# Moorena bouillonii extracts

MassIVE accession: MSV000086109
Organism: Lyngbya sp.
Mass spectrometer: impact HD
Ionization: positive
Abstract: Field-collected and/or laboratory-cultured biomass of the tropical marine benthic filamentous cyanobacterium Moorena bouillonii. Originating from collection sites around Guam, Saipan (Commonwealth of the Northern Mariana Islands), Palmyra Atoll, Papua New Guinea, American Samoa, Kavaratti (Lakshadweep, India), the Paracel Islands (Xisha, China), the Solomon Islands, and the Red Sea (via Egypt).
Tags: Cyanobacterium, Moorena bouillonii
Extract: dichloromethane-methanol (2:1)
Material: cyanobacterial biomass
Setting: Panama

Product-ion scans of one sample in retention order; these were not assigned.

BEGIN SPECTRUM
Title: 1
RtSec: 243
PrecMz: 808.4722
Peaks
	116.043: 12
	199.125: 12
	318.178: 24
	389.147: 10
	467.269: 47
	486.213: 11
	488.213: 10
	495.264: 93
	496.268: 36
	497.267: 10
	580.320: 95
	581.326: 30
	582.323: 11
	610.333: 24
	611.328: 10
	693.407: 21
	695.391: 21
	808.473: 100
END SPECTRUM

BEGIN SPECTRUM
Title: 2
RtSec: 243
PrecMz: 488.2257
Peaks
	332.249: 6
	334.265: 10
	368.227: 57
	369.228: 12
	370.241: 100
	371.245: 20
	372.241: 32
	373.243: 7
	404.205: 78
	405.207: 13
	406.203: 36
	407.206: 14
	408.203: 8
	450.232: 4
	452.248: 11
	453.253: 5
	454.249: 4
	486.112: 4
END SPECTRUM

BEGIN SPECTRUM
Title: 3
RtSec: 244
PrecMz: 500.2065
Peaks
	102.062: 7
	162.090: 16
	368.227: 37
	369.231: 9
	370.225: 9
	396.224: 14
	404.205: 100
	405.209: 24
	406.203: 57
	407.206: 9
	432.202: 42
	433.205: 10
	434.199: 23
	440.183: 22
	441.187: 6
	442.180: 22
	468.179: 9
	470.176: 9
END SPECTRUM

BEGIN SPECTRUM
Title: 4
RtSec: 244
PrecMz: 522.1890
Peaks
	332.249: 3
	368.227: 50
	369.231: 11
	370.225: 13
	371.228: 2
	404.205: 100
	405.209: 23
	406.203: 55
	407.206: 9
	408.201: 4
	440.183: 4
	442.181: 4
	450.233: 14
	451.237: 3
	452.231: 4
	486.211: 22
	487.215: 5
	488.209: 12
END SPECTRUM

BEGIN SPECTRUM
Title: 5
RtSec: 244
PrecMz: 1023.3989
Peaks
	368.227: 4
	404.205: 22
	405.209: 5
	406.203: 13
	440.183: 3
	442.181: 3
	450.233: 12
	452.231: 3
	486.211: 100
	487.215: 24
	488.209: 56
	489.212: 13
	490.207: 7
	522.189: 44
	523.192: 11
	524.186: 38
	525.189: 8
	526.184: 9
END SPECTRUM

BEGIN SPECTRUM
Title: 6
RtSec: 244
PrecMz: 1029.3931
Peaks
	404.205: 14
	406.203: 24
	407.206: 7
	408.201: 7
	450.233: 10
	452.232: 8
	486.211: 51
	487.215: 22
	488.209: 100
	489.212: 35
	490.207: 30
	491.210: 8
	522.188: 12
	523.192: 6
	524.186: 46
	525.189: 18
	526.184: 33
	527.187: 10
END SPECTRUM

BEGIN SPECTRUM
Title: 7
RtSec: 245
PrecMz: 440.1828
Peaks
	368.227: 45
	369.231: 10
	370.224: 10
	404.205: 100
	405.208: 22
	406.202: 52
	407.206: 9
	408.200: 3
	440.182: 16
END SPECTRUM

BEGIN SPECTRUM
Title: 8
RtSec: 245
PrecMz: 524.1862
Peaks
	368.227: 50
	369.230: 12
	370.225: 15
	371.228: 3
	404.205: 100
	405.209: 23
	406.203: 59
	407.206: 14
	408.201: 9
	440.184: 4
	442.181: 3
	450.233: 13
	451.237: 3
	452.232: 4
	486.211: 20
	487.215: 5
	488.208: 12
	489.212: 3
END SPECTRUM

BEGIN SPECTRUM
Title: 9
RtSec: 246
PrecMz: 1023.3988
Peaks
	368.227: 4
	404.206: 22
	405.209: 5
	406.203: 13
	440.184: 4
	442.180: 3
	450.233: 12
	452.232: 4
	486.211: 100
	487.215: 24
	488.209: 55
	489.212: 13
	490.207: 7
	522.189: 43
	523.192: 11
	524.186: 37
	525.190: 8
	526.184: 10
END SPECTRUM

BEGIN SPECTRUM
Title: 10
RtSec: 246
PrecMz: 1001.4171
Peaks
	162.090: 17
	404.206: 25
	406.202: 13
	432.202: 10
	440.183: 100
	441.186: 23
	442.181: 91
	443.184: 20
	444.178: 22
	468.179: 38
	469.182: 10
	470.177: 35
	472.175: 8
	500.206: 55
	501.209: 13
	502.204: 46
	503.207: 10
	504.202: 12
END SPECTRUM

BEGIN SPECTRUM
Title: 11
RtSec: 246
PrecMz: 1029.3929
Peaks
	404.205: 15
	406.203: 26
	407.206: 8
	408.201: 8
	450.234: 11
	452.231: 8
	486.211: 52
	487.214: 23
	488.209: 100
	489.212: 35
	490.208: 31
	491.209: 8
	522.188: 10
	523.192: 6
	524.186: 45
	525.190: 17
	526.184: 33
	527.187: 9
END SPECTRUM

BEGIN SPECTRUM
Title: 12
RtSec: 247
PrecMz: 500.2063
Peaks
	102.062: 7
	144.078: 5
	162.090: 16
	368.227: 38
	369.230: 9
	370.225: 9
	396.223: 14
	404.205: 100
	405.209: 24
	406.203: 56
	407.205: 9
	432.201: 41
	433.205: 10
	434.199: 22
	440.183: 22
	442.180: 21
	468.179: 8
	470.176: 8
END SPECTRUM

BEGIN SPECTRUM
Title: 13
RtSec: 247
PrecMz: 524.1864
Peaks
	368.227: 49
	369.230: 12
	370.225: 16
	371.228: 3
	404.205: 100
	405.208: 23
	406.203: 59
	407.206: 14
	408.201: 9
	440.183: 4
	442.180: 3
	450.233: 14
	451.236: 4
	452.231: 4
	486.211: 19
	487.215: 5
	488.209: 12
	489.212: 3
END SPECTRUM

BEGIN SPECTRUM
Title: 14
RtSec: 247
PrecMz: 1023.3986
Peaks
	368.228: 4
	404.206: 23
	405.209: 5
	406.203: 13
	440.184: 3
	442.181: 3
	450.234: 13
	452.231: 4
	486.211: 100
	487.215: 24
	488.209: 56
	489.212: 12
	490.207: 7
	522.189: 44
	523.192: 10
	524.186: 36
	525.190: 8
	526.184: 10
END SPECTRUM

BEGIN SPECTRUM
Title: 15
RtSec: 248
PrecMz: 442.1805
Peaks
	102.062: 2
	332.248: 2
	368.227: 47
	369.231: 14
	370.225: 16
	371.232: 3
	404.206: 100
	405.207: 22
	406.202: 56
	407.206: 15
	408.199: 8
	440.184: 16
	442.180: 15
END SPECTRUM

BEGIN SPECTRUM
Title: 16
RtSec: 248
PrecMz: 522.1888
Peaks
	332.248: 3
	368.227: 52
	369.230: 12
	370.225: 14
	371.227: 2
	404.205: 100
	405.208: 23
	406.203: 56
	407.205: 10
	408.200: 4
	440.183: 4
	442.181: 4
	450.233: 12
	451.236: 3
	452.231: 3
	486.211: 20
	487.214: 4
	488.208: 11
END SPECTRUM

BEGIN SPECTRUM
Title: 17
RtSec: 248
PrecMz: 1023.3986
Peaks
	368.227: 4
	404.205: 22
	405.209: 5
	406.203: 12
	440.184: 3
	442.181: 3
	450.233: 12
	452.231: 3
	486.211: 100
	487.215: 24
	488.209: 57
	489.212: 13
	490.207: 7
	522.189: 43
	523.192: 10
	524.186: 37
	525.190: 8
	526.184: 10
END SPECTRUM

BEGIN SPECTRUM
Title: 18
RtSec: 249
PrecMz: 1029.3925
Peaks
	404.205: 13
	405.209: 6
	406.203: 26
	407.206: 8
	408.201: 7
	450.233: 11
	452.232: 9
	486.211: 53
	487.215: 23
	488.209: 100
	489.212: 35
	490.207: 32
	491.209: 8
	522.188: 11
	524.186: 46
	525.189: 17
	526.184: 32
	527.186: 9
END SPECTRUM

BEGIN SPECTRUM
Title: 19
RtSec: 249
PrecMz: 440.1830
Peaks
	368.227: 61
	369.230: 15
	370.225: 12
	404.205: 100
	405.209: 22
	406.203: 56
	407.205: 12
	408.205: 3
	440.184: 14
END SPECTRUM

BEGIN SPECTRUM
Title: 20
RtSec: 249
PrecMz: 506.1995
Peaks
	162.090: 22
	368.227: 15
	369.230: 18
	370.225: 32
	371.227: 14
	398.222: 13
	405.208: 22
	406.203: 100
	407.206: 64
	408.201: 66
	409.204: 15
	433.204: 9
	434.199: 39
	435.202: 27
	436.197: 27
	443.184: 15
	444.178: 40
	472.174: 16
END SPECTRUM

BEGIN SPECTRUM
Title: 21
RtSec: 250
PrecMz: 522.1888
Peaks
	332.248: 3
	368.227: 54
	369.231: 13
	370.225: 14
	371.228: 3
	404.205: 100
	405.209: 23
	406.203: 56
	407.206: 10
	408.200: 4
	440.182: 4
	442.180: 3
	450.233: 13
	451.237: 3
	452.231: 3
	486.211: 18
	487.214: 4
	488.208: 11
END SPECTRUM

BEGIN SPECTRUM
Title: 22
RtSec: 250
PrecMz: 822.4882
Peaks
	100.082: 12
	128.081: 25
	156.079: 91
	182.097: 15
	213.142: 38
	243.155: 20
	355.157: 18
	389.147: 13
	467.268: 14
	495.265: 37
	496.268: 12
	580.320: 37
	581.323: 16
	707.423: 21
	708.427: 9
	737.433: 13
	778.500: 10
	822.487: 100
END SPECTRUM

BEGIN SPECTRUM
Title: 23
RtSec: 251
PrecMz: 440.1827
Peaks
	100.080: 4
	114.102: 4
	368.226: 58
	369.235: 12
	370.223: 17
	371.222: 4
	404.207: 100
	405.209: 25
	406.204: 41
	440.186: 16
END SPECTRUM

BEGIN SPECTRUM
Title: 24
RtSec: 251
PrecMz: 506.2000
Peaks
	162.090: 16
	348.280: 25
	349.284: 14
	368.227: 15
	369.231: 17
	370.227: 37
	371.231: 17
	405.208: 23
	406.202: 100
	407.206: 66
	408.202: 56
	409.206: 14
	434.200: 40
	435.201: 28
	436.200: 32
	443.182: 15
	444.177: 40
	472.174: 14
END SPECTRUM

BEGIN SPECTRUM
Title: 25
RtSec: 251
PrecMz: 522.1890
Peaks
	332.247: 3
	368.227: 54
	369.230: 12
	370.225: 13
	371.228: 3
	404.205: 100
	405.209: 24
	406.203: 56
	407.207: 9
	408.200: 5
	440.183: 3
	442.180: 3
	450.233: 11
	451.236: 3
	452.231: 3
	486.210: 17
	487.214: 4
	488.208: 9
END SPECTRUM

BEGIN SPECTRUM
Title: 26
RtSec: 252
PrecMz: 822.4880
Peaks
	100.082: 10
	128.081: 25
	156.079: 95
	182.097: 14
	213.142: 39
	243.155: 19
	355.155: 22
	389.147: 17
	467.270: 17
	495.265: 32
	496.268: 15
	580.320: 35
	581.323: 18
	695.384: 10
	707.420: 18
	708.420: 10
	737.435: 11
	822.487: 100
END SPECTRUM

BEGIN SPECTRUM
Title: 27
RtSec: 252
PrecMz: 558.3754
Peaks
	334.261: 4
	370.241: 3
	402.188: 10
	403.200: 3
	404.189: 4
	406.221: 3
	438.167: 28
	439.170: 7
	440.166: 16
	441.168: 4
	442.164: 5
	442.291: 7
	443.294: 2
	466.265: 2
	520.167: 2
	521.176: 2
	522.168: 3
	558.375: 100
END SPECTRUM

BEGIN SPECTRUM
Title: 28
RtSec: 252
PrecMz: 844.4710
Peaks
	128.080: 2
	213.142: 2
	350.166: 2
	398.296: 2
	466.263: 2
	486.213: 2
	488.233: 2
	495.265: 2
	548.286: 7
	614.303: 2
	725.444: 6
	726.452: 4
	729.405: 14
	730.407: 6
	731.410: 3
	841.504: 2
	842.451: 2
	844.470: 100
END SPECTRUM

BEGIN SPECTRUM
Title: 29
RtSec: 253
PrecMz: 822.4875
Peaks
	100.083: 16
	121.038: 11
	128.081: 31
	156.079: 100
	182.097: 20
	213.141: 36
	243.155: 20
	355.156: 20
	389.146: 15
	467.268: 17
	495.265: 39
	496.266: 14
	580.320: 39
	581.321: 15
	707.421: 17
	737.437: 11
	778.492: 10
	822.486: 99
END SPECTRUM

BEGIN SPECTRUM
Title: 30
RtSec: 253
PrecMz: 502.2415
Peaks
	334.263: 11
	348.281: 43
	349.284: 9
	368.229: 9
	370.242: 91
	371.245: 20
	372.240: 26
	384.258: 100
	385.261: 24
	386.257: 28
	404.206: 29
	405.209: 7
	406.203: 17
	430.287: 16
	432.202: 11
	466.265: 37
	467.266: 10
	468.264: 10
END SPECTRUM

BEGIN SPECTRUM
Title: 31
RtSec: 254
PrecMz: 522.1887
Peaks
	368.227: 55
	369.229: 12
	370.224: 16
	400.249: 2
	404.205: 100
	405.208: 25
	406.203: 43
	407.208: 8
	408.199: 4
	440.178: 3
	442.180: 4
	450.234: 12
	451.238: 2
	452.230: 3
	486.211: 19
	487.218: 4
	488.210: 13
END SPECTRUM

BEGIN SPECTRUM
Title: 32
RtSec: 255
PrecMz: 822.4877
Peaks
	100.083: 14
	128.081: 31
	156.079: 100
	182.097: 23
	213.142: 37
	243.155: 21
	318.178: 13
	355.157: 23
	389.145: 23
	467.269: 21
	495.265: 42
	496.268: 15
	580.324: 39
	581.322: 12
	695.386: 11
	707.424: 18
	708.428: 11
	822.487: 93
END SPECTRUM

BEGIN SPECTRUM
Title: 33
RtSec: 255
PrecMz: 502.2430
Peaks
	334.264: 4
	348.281: 19
	349.284: 4
	368.226: 3
	370.242: 21
	371.246: 4
	372.241: 7
	384.259: 100
	385.262: 26
	386.256: 28
	387.261: 5
	404.204: 6
	406.203: 3
	430.287: 7
	432.204: 3
	466.264: 23
	467.269: 6
	468.263: 7
END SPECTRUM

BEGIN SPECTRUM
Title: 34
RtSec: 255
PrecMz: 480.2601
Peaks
	102.062: 7
	162.090: 15
	348.282: 14
	370.242: 20
	371.243: 5
	372.246: 6
	376.277: 5
	384.259: 100
	385.263: 25
	386.257: 33
	400.253: 8
	412.256: 39
	413.258: 12
	414.255: 14
	420.238: 15
	422.234: 11
	448.231: 8
	450.230: 6
END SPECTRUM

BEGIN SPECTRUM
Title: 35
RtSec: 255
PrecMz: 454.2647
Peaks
	336.280: 100
	337.283: 24
	338.287: 2
	372.258: 100
	373.261: 25
	374.256: 33
	375.259: 5
	418.285: 11
	419.291: 3
	454.264: 5
END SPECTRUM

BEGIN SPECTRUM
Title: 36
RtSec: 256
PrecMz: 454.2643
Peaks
	336.280: 63
	337.283: 16
	372.258: 100
	373.261: 25
	374.256: 33
	375.259: 6
	418.286: 6
	454.265: 4
END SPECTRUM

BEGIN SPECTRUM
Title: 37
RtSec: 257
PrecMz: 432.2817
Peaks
	102.062: 6
	130.060: 2
	144.078: 5
	162.090: 14
	336.280: 59
	337.283: 14
	358.242: 3
	364.276: 20
	365.279: 5
	372.258: 100
	373.261: 23
	374.256: 31
	375.259: 4
	400.254: 37
	401.258: 8
	402.252: 12
	403.254: 2
	432.282: 5
END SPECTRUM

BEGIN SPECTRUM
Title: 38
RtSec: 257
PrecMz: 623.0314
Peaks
	289.931: 5
	290.914: 4
	291.926: 4
	331.944: 10
	333.939: 4
	351.953: 7
	353.947: 4
	393.964: 19
	413.970: 13
	415.967: 11
	455.982: 19
	457.979: 5
	475.990: 20
	477.985: 35
	540.004: 88
	541.005: 9
	558.014: 30
	623.031: 100
END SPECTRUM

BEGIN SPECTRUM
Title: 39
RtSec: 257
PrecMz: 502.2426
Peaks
	334.263: 4
	348.280: 13
	349.288: 3
	370.242: 32
	371.246: 8
	372.242: 7
	384.259: 100
	385.263: 22
	386.257: 27
	387.259: 4
	404.204: 7
	406.207: 4
	430.286: 4
	432.199: 3
	434.195: 2
	466.264: 18
	467.270: 6
	468.264: 6
END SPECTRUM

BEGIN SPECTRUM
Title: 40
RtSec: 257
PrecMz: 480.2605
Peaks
	102.062: 10
	162.090: 16
	336.281: 13
	348.283: 12
	370.242: 56
	371.245: 10
	372.253: 25
	373.258: 9
	374.255: 12
	384.258: 100
	385.262: 24
	386.258: 32
	400.255: 19
	412.254: 54
	413.258: 12
	414.252: 21
	420.237: 20
	422.233: 13
END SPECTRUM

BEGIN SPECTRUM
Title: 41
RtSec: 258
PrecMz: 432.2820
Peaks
	70.031: 2
	102.062: 9
	130.061: 3
	144.078: 6
	162.090: 16
	336.280: 79
	337.283: 18
	358.242: 4
	364.276: 26
	365.279: 7
	372.258: 100
	373.262: 24
	374.256: 33
	375.258: 5
	400.254: 37
	401.257: 10
	402.252: 13
	432.281: 4
END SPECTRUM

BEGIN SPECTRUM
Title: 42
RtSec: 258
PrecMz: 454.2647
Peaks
	336.280: 72
	337.283: 18
	372.258: 100
	373.262: 25
	374.256: 33
	375.259: 5
	418.286: 7
	454.264: 4
END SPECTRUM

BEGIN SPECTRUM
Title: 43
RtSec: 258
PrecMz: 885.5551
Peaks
	336.280: 20
	337.283: 4
	372.258: 47
	373.262: 10
	374.256: 14
	375.259: 3
	418.287: 72
	419.290: 19
	420.293: 3
	454.264: 100
	455.268: 26
	456.263: 30
	457.266: 6
END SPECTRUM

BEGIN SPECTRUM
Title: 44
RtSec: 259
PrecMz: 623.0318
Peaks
	289.931: 5
	331.945: 9
	351.949: 7
	353.945: 4
	393.964: 17
	413.971: 12
	415.965: 11
	455.982: 16
	457.979: 4
	475.989: 19
	477.985: 30
	540.004: 83
	541.007: 8
	558.015: 30
	623.032: 100
END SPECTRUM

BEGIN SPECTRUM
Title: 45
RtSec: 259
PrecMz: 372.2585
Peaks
	98.030: 4
	102.064: 2
	113.057: 2
	143.069: 2
	144.077: 3
	336.280: 83
	337.283: 17
	338.288: 3
	372.258: 100
END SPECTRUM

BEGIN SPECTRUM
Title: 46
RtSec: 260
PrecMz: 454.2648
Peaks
	336.280: 72
	337.283: 18
	372.258: 100
	373.262: 26
	374.256: 33
	375.259: 5
	418.287: 7
	454.265: 4
END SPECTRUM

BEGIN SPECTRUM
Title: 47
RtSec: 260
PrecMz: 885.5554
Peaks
	336.280: 20
	337.283: 4
	372.259: 47
	373.262: 10
	374.256: 14
	375.259: 3
	418.287: 73
	419.290: 18
	420.293: 2
	454.265: 100
	455.268: 25
	456.263: 29
	457.266: 6
END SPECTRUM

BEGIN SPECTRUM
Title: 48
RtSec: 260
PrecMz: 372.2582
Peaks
	98.031: 4
	102.063: 3
	144.078: 2
	336.280: 98
	337.283: 18
	338.286: 3
	372.258: 100
END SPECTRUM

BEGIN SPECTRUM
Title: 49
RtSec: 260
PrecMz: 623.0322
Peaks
	289.930: 4
	290.916: 4
	331.944: 8
	351.951: 6
	353.946: 4
	373.957: 4
	393.963: 17
	413.970: 11
	415.966: 10
	455.983: 15
	457.978: 5
	475.989: 16
	477.985: 32
	478.987: 4
	540.004: 78
	541.005: 9
	558.015: 25
	623.032: 100
END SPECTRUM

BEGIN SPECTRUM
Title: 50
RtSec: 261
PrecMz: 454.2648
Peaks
	336.280: 100
	337.283: 23
	338.287: 3
	372.258: 72
	373.262: 18
	374.256: 24
	375.259: 4
	418.286: 10
	419.289: 2
	454.264: 3
END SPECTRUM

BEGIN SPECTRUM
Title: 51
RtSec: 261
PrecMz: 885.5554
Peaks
	336.280: 28
	337.283: 6
	372.259: 31
	373.262: 7
	374.256: 9
	418.287: 100
	419.290: 25
	420.293: 3
	454.265: 70
	455.268: 18
	456.263: 21
	457.265: 4
END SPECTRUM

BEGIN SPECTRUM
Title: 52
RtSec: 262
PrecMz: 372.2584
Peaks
	144.078: 2
	336.280: 100
	337.284: 20
	372.258: 63
END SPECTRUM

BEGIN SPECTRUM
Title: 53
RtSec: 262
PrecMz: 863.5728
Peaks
	144.078: 2
	162.090: 13
	336.280: 20
	337.283: 5
	364.277: 8
	365.281: 2
	372.258: 100
	373.261: 25
	374.257: 31
	375.260: 5
	396.304: 7
	400.254: 39
	401.258: 10
	402.252: 11
	432.282: 53
	433.286: 14
	434.280: 16
	435.284: 3
END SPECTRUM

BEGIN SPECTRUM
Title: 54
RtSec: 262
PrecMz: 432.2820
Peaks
	102.062: 8
	130.061: 3
	144.078: 5
	162.090: 14
	322.264: 3
	336.280: 100
	337.283: 23
	358.242: 2
	364.276: 37
	365.279: 9
	372.258: 70
	373.262: 17
	374.256: 23
	375.259: 3
	400.254: 26
	401.258: 7
	402.252: 9
	432.281: 3
END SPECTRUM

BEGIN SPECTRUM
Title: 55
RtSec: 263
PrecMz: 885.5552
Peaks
	336.280: 29
	337.284: 6
	372.258: 36
	373.262: 9
	374.256: 11
	375.259: 2
	418.287: 100
	419.290: 25
	420.293: 3
	454.265: 83
	455.268: 21
	456.263: 25
	457.266: 5
END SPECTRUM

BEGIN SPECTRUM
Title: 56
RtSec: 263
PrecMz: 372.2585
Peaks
	98.030: 3
	102.062: 3
	143.070: 2
	144.077: 3
	336.280: 100
	337.283: 19
	338.285: 2
	372.258: 85
END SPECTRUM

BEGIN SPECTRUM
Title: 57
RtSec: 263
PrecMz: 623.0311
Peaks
	289.932: 6
	331.944: 9
	351.950: 6
	353.949: 4
	393.964: 19
	395.960: 4
	413.970: 11
	415.966: 11
	455.983: 17
	457.978: 4
	475.989: 17
	477.986: 30
	540.004: 84
	541.006: 8
	558.015: 27
	623.032: 100
END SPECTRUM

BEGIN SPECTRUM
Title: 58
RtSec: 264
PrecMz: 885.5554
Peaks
	336.280: 29
	337.284: 6
	372.259: 52
	373.262: 12
	374.256: 16
	375.259: 3
	418.287: 93
	419.290: 23
	420.293: 3
	454.265: 100
	455.268: 25
	456.263: 30
	457.265: 6
END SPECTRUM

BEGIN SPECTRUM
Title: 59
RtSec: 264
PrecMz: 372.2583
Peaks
	98.030: 3
	102.062: 3
	144.078: 3
	336.279: 100
	337.284: 20
	338.287: 2
	372.258: 91
END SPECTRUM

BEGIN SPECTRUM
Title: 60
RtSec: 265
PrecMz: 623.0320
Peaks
	289.931: 5
	331.943: 8
	351.952: 6
	353.946: 4
	373.956: 4
	393.963: 18
	413.971: 11
	415.966: 12
	455.981: 15
	457.980: 5
	475.988: 17
	477.986: 29
	540.004: 84
	541.005: 10
	558.015: 29
	623.032: 100
END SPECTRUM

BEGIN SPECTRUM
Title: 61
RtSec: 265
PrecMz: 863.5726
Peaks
	162.090: 11
	336.279: 17
	337.284: 4
	364.276: 8
	372.259: 100
	373.262: 22
	374.256: 28
	375.258: 6
	396.303: 6
	400.254: 39
	401.258: 9
	402.252: 12
	403.256: 2
	432.282: 51
	433.285: 13
	434.280: 15
	435.284: 3
END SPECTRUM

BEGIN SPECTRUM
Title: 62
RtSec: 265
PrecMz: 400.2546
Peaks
	130.061: 3
	364.276: 100
	365.280: 20
	366.280: 3
	400.254: 55
END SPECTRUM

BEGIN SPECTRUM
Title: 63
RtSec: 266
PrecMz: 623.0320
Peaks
	269.923: 5
	289.931: 6
	291.926: 4
	331.944: 10
	351.952: 9
	353.947: 5
	373.956: 5
	393.963: 18
	413.970: 14
	415.966: 12
	455.982: 16
	457.979: 5
	475.990: 20
	477.985: 35
	540.004: 86
	541.007: 9
	558.015: 29
	623.032: 100
END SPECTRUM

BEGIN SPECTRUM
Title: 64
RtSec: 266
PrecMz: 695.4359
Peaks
	95.057: 1
	185.020: 1
	223.113: 1
	257.161: 1
	311.249: 1
	336.281: 2
	372.256: 1
	418.287: 2
	441.205: 14
	442.208: 4
	454.267: 1
	495.289: 10
	496.290: 3
	693.412: 1
	695.436: 100
END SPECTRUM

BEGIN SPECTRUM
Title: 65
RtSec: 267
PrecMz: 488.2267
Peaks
	334.264: 2
	370.243: 73
	371.246: 17
	372.240: 20
	373.242: 3
	406.220: 100
	407.224: 26
	408.218: 63
	409.222: 11
	410.216: 5
	452.248: 8
	453.251: 2
	454.245: 3
	488.226: 6
END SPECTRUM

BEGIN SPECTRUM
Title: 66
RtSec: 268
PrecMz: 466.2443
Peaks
	102.062: 8
	144.077: 6
	162.090: 19
	370.243: 67
	371.246: 16
	372.241: 21
	398.239: 24
	399.243: 6
	400.238: 7
	406.221: 100
	407.224: 26
	408.218: 68
	409.222: 10
	410.216: 5
	434.217: 41
	435.220: 11
	436.214: 27
	466.244: 6
END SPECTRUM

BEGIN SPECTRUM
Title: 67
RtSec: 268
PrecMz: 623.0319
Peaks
	289.932: 5
	331.943: 10
	351.950: 7
	353.947: 4
	393.964: 18
	413.970: 11
	415.967: 11
	455.984: 16
	457.978: 5
	475.990: 18
	477.985: 32
	540.004: 80
	541.006: 8
	558.015: 27
	623.032: 100
END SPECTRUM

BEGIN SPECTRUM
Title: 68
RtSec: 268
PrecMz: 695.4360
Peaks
	91.007: 1
	137.107: 1
	219.195: 1
	223.118: 1
	243.072: 1
	257.163: 1
	311.247: 1
	313.259: 1
	406.219: 1
	408.215: 1
	441.203: 13
	442.204: 2
	452.245: 1
	488.223: 1
	495.289: 8
	496.293: 3
	497.288: 1
	695.435: 100
END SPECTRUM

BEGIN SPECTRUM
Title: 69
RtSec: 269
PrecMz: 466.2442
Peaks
	102.062: 11
	144.078: 7
	162.091: 19
	370.243: 78
	371.246: 19
	372.240: 21
	398.239: 25
	399.243: 7
	400.237: 8
	406.221: 100
	407.224: 27
	408.218: 67
	409.221: 10
	410.216: 5
	434.217: 39
	435.220: 10
	436.214: 26
	466.244: 6
END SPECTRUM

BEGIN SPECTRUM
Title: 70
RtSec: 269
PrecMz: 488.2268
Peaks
	370.243: 73
	371.246: 17
	372.241: 21
	373.245: 4
	406.221: 100
	407.224: 27
	408.218: 65
	409.222: 11
	410.217: 6
	452.249: 7
	453.253: 2
	454.248: 2
	488.227: 6
END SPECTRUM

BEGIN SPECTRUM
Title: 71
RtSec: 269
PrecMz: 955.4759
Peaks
	370.243: 8
	371.245: 2
	372.240: 2
	406.221: 42
	407.225: 9
	408.218: 25
	409.221: 5
	410.217: 4
	452.249: 18
	453.252: 4
	454.247: 6
	488.227: 100
	489.230: 26
	490.224: 61
	491.227: 14
	492.222: 9
END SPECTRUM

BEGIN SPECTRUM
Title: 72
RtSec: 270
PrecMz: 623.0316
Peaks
	269.922: 4
	289.931: 4
	290.916: 4
	331.943: 10
	351.950: 6
	353.946: 4
	393.963: 16
	395.957: 4
	413.970: 11
	415.966: 11
	455.983: 15
	457.981: 5
	475.990: 17
	477.985: 31
	540.003: 81
	541.007: 8
	558.015: 26
	623.032: 100
END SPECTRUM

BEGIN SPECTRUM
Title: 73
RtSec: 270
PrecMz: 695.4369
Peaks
	165.107: 1
	185.024: 1
	230.123: 1
	243.068: 1
	257.163: 1
	311.249: 2
	370.241: 1
	406.220: 1
	408.210: 1
	410.218: 1
	441.206: 12
	442.208: 4
	443.210: 1
	495.290: 11
	496.294: 3
	497.285: 1
	533.392: 1
	695.435: 100
END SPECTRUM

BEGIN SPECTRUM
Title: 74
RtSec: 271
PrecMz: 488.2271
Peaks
	370.243: 72
	371.246: 17
	372.240: 20
	373.243: 3
	406.221: 100
	407.224: 27
	408.218: 63
	409.221: 11
	410.216: 6
	452.248: 7
	454.247: 2
	488.226: 5
END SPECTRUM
